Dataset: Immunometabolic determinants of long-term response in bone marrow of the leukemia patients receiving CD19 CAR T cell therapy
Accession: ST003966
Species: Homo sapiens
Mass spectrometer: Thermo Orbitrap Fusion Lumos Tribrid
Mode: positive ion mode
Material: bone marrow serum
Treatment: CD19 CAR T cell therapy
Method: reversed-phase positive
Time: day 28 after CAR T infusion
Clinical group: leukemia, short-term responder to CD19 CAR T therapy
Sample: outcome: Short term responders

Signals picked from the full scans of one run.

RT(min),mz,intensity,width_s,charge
7.04,239.0915,2.8e6,2,1
7.04,682.2410,2.4e6,2,2
7.04,689.7237,1.5e6,2,2
7.04,674.2549,9.8e5,2,2
7.04,386.2749,9.4e5,5,1
7.04,694.2310,8.9e5,2,2
7.04,675.2500,6.6e5,2,2
7.05,793.4078,6.1e5,2,3
7.07,796.7662,5.9e5,4,-
7.08,542.1494,2.2e6,2,-
7.09,206.0812,2.4e6,3,1
7.09,130.0651,7.1e5,4,-
7.09,329.1574,6.0e5,10,-
7.10,273.1674,2.1e6,5,1
7.10,654.2628,1.9e6,3,2
7.10,707.2991,1.8e6,3,2
7.10,178.2896,1.6e6,2,-
7.10,251.1854,1.2e6,4,-
7.10,126.1364,1.2e6,50,-
7.10,123.0804,1.1e6,28,-
7.10,130.9664,7.7e5,51,-
7.10,799.1029,7.4e5,2,-
7.10,254.0736,6.8e5,3,-
7.10,195.1380,6.6e5,23,-
7.10,736.2329,5.7e5,3,2
7.11,729.7499,4.8e6,3,2
7.11,1413.5901,2.8e6,2,1
7.11,720.7440,2.8e6,3,2
7.11,720.7701,2.2e6,3,2
7.11,1418.5439,2.1e6,2,1
7.11,298.1441,1.4e6,4,-
7.11,689.7819,1.2e6,2,2
7.11,1405.5795,1.2e6,2,2
7.11,720.2493,1.0e6,2,-
7.11,724.2452,7.9e5,3,2
7.12,430.3012,9.2e5,6,1
7.13,818.0343,9.9e5,4,-
7.13,167.1066,7.3e5,7,-
7.14,818.1058,1.7e6,2,-
7.14,169.9773,1.2e6,92,-
